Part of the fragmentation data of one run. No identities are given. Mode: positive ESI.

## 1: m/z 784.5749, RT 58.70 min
data:
- {mz: 725.5691, y: 1.00}
- {mz: 601.5789, y: 0.14}
- {mz: 724.8711, y: 0.14}
- {mz: 643.6476, y: 0.10}
- {mz: 642.6686, y: 0.04}
- {mz: 184.0098, y: 0.03}
- {mz: 726.5580, y: 0.02}
- {mz: 579.5846, y: 0.02}
- {mz: 641.7586, y: 0.01}

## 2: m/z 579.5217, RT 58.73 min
data:
- {mz: 266.2274, y: 1.00}
- {mz: 265.2456, y: 0.72}
- {mz: 239.2206, y: 0.43}
- {mz: 240.2282, y: 0.39}
- {mz: 267.2294, y: 0.32}
- {mz: 248.1856, y: 0.26}
- {mz: 322.4011, y: 0.23}
- {mz: 314.2835, y: 0.19}
- {mz: 247.2199, y: 0.18}
- {mz: 241.2008, y: 0.13}
- {mz: 313.2761, y: 0.13}
- {mz: 321.3167, y: 0.12}
- {mz: 505.5673, y: 0.11}
- {mz: 504.6626, y: 0.11}
- {mz: 135.0496, y: 0.10}
- {mz: 323.2968, y: 0.10}
- {mz: 149.1008, y: 0.09}
- {mz: 151.0906, y: 0.09}
- {mz: 123.1387, y: 0.08}
- {mz: 221.2047, y: 0.08}
- {mz: 249.2102, y: 0.07}
- {mz: 315.3661, y: 0.07}

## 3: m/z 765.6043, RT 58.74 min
data:
- {mz: 184.0721, y: 1.00}
- {mz: 185.0758, y: 0.34}
- {mz: 186.0764, y: 0.24}
- {mz: 124.9991, y: 0.07}
- {mz: 187.0798, y: 0.03}
- {mz: 127.0031, y: 0.01}

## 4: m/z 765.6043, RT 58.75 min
data:
- {mz: 184.0139, y: 1.00}
- {mz: 185.0220, y: 0.38}
- {mz: 186.0247, y: 0.30}
- {mz: 624.6291, y: 0.04}
- {mz: 186.9959, y: 0.04}
- {mz: 720.7100, y: 0.04}
- {mz: 464.4335, y: 0.03}
- {mz: 463.4250, y: 0.02}
- {mz: 526.4881, y: 0.02}
- {mz: 295.2930, y: 0.01}
- {mz: 722.6819, y: 0.01}

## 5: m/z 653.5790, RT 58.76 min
data:
- {mz: 380.2827, y: 1.00}
- {mz: 576.5436, y: 0.86}
- {mz: 356.2707, y: 0.70}
- {mz: 355.2761, y: 0.68}
- {mz: 379.2922, y: 0.60}
- {mz: 635.6602, y: 0.26}
- {mz: 548.4982, y: 0.26}
- {mz: 313.3139, y: 0.26}
- {mz: 341.3971, y: 0.22}
- {mz: 636.5522, y: 0.22}
- {mz: 408.4119, y: 0.19}
- {mz: 264.2348, y: 0.13}
- {mz: 407.3742, y: 0.12}
- {mz: 608.4129, y: 0.11}
- {mz: 263.3177, y: 0.09}
- {mz: 397.3714, y: 0.09}
- {mz: 387.4218, y: 0.08}
- {mz: 339.2940, y: 0.08}
- {mz: 311.2339, y: 0.07}
- {mz: 415.4740, y: 0.07}
- {mz: 575.6295, y: 0.06}
- {mz: 381.3345, y: 0.06}

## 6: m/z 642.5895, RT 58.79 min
data:
- {mz: 624.6370, y: 1.00}
- {mz: 578.6093, y: 0.81}
- {mz: 579.4975, y: 0.28}
- {mz: 312.2759, y: 0.16}
- {mz: 623.8383, y: 0.15}
- {mz: 285.2271, y: 0.15}
- {mz: 283.2680, y: 0.13}
- {mz: 625.4175, y: 0.13}
- {mz: 309.2687, y: 0.13}
- {mz: 607.5056, y: 0.12}
- {mz: 361.2749, y: 0.11}
- {mz: 606.6040, y: 0.11}
- {mz: 608.7952, y: 0.10}
- {mz: 284.2857, y: 0.10}
- {mz: 313.2770, y: 0.09}
- {mz: 253.2589, y: 0.08}
- {mz: 597.5652, y: 0.07}
- {mz: 584.3495, y: 0.07}
- {mz: 348.3829, y: 0.07}
- {mz: 599.8156, y: 0.06}
- {mz: 387.3320, y: 0.06}
- {mz: 384.2450, y: 0.06}

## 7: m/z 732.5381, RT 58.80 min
data:
- {mz: 184.0118, y: 1.00}
- {mz: 365.2773, y: 0.38}
- {mz: 393.3152, y: 0.34}
- {mz: 394.3380, y: 0.26}
- {mz: 364.2668, y: 0.25}
- {mz: 714.6436, y: 0.24}
- {mz: 366.2709, y: 0.23}
- {mz: 392.3190, y: 0.21}
- {mz: 368.3415, y: 0.10}
- {mz: 340.3080, y: 0.09}
- {mz: 369.4034, y: 0.08}
- {mz: 591.7114, y: 0.07}
- {mz: 367.3292, y: 0.07}
- {mz: 341.2871, y: 0.06}
- {mz: 339.3422, y: 0.05}
- {mz: 496.4359, y: 0.02}
- {mz: 634.6222, y: 0.01}
- {mz: 715.6077, y: 0.01}

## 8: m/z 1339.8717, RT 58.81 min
data:
- {mz: 1322.0176, y: 1.00}
- {mz: 727.1186, y: 0.27}
- {mz: 601.6075, y: 0.26}
- {mz: 518.2365, y: 0.24}
- {mz: 615.9460, y: 0.22}
- {mz: 633.8512, y: 0.22}
- {mz: 1277.4506, y: 0.19}
- {mz: 1107.7051, y: 0.19}
- {mz: 838.8466, y: 0.18}
- {mz: 970.8439, y: 0.18}
- {mz: 742.5544, y: 0.18}
- {mz: 1281.3854, y: 0.17}
- {mz: 551.7943, y: 0.17}
- {mz: 784.7673, y: 0.16}
- {mz: 958.8810, y: 0.16}
- {mz: 955.7794, y: 0.16}
- {mz: 1124.2450, y: 0.16}
- {mz: 389.1809, y: 0.15}
- {mz: 1177.8760, y: 0.15}
- {mz: 741.5544, y: 0.15}
- {mz: 538.3435, y: 0.15}
- {mz: 1296.2964, y: 0.15}

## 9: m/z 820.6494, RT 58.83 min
data:
- {mz: 184.0721, y: 1.00}
- {mz: 679.5579, y: 0.18}
- {mz: 164.0072, y: 0.12}
- {mz: 657.5764, y: 0.08}
- {mz: 120.9654, y: 0.07}
- {mz: 124.9989, y: 0.03}
- {mz: 146.9813, y: 0.02}
- {mz: 678.5410, y: 0.02}
- {mz: 761.5386, y: 0.02}
- {mz: 777.5341, y: 0.02}
- {mz: 185.0762, y: 0.02}
- {mz: 637.5473, y: 0.01}
- {mz: 656.5652, y: 0.01}
- {mz: 104.1067, y: 0.01}

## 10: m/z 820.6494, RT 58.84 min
data:
- {mz: 679.6414, y: 1.00}
- {mz: 777.6368, y: 0.82}
- {mz: 761.6095, y: 0.47}
- {mz: 183.9669, y: 0.32}
- {mz: 762.6799, y: 0.31}
- {mz: 760.6573, y: 0.29}
- {mz: 776.7437, y: 0.16}
- {mz: 635.6492, y: 0.15}
- {mz: 802.7202, y: 0.15}
- {mz: 678.6067, y: 0.14}
- {mz: 697.6899, y: 0.08}
- {mz: 757.7229, y: 0.07}
- {mz: 775.9263, y: 0.05}
- {mz: 801.8691, y: 0.04}
- {mz: 677.7286, y: 0.03}
- {mz: 680.5427, y: 0.03}
- {mz: 637.6970, y: 0.03}
- {mz: 803.7908, y: 0.03}
- {mz: 759.7344, y: 0.03}
- {mz: 634.6509, y: 0.03}
- {mz: 778.6735, y: 0.03}
- {mz: 774.8151, y: 0.02}

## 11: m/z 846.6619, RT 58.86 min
data:
- {mz: 184.0720, y: 1.00}
- {mz: 705.5744, y: 0.54}
- {mz: 164.0071, y: 0.36}
- {mz: 683.5924, y: 0.28}
- {mz: 120.9654, y: 0.21}
- {mz: 803.5434, y: 0.06}
- {mz: 519.2764, y: 0.04}
- {mz: 443.2511, y: 0.03}
- {mz: 682.1871, y: 0.03}
- {mz: 319.0858, y: 0.03}
- {mz: 436.3389, y: 0.03}
- {mz: 100.1112, y: 0.03}
- {mz: 600.2684, y: 0.03}

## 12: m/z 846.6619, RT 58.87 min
data:
- {mz: 705.6589, y: 1.00}
- {mz: 803.6262, y: 0.87}
- {mz: 661.6888, y: 0.41}
- {mz: 787.6659, y: 0.18}
- {mz: 828.6940, y: 0.16}
- {mz: 788.7960, y: 0.11}
- {mz: 723.6860, y: 0.08}
- {mz: 786.5992, y: 0.07}
- {mz: 184.0632, y: 0.06}
- {mz: 661.0033, y: 0.06}
- {mz: 564.3564, y: 0.05}
- {mz: 562.3485, y: 0.03}
- {mz: 684.7241, y: 0.03}
- {mz: 663.5831, y: 0.03}
- {mz: 802.0731, y: 0.03}
- {mz: 829.8304, y: 0.03}
- {mz: 706.6173, y: 0.03}
- {mz: 590.5067, y: 0.03}
- {mz: 605.6274, y: 0.03}
- {mz: 659.7198, y: 0.02}
- {mz: 683.8138, y: 0.02}
- {mz: 662.4916, y: 0.02}

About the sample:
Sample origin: Mus musculus
Instrument: LTQ Orbitrap Velos Pro
Study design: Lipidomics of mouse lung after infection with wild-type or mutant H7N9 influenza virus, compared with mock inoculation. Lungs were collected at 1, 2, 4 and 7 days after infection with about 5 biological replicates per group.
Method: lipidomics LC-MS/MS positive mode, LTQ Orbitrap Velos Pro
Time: 7 days
Material: lung
Dataset: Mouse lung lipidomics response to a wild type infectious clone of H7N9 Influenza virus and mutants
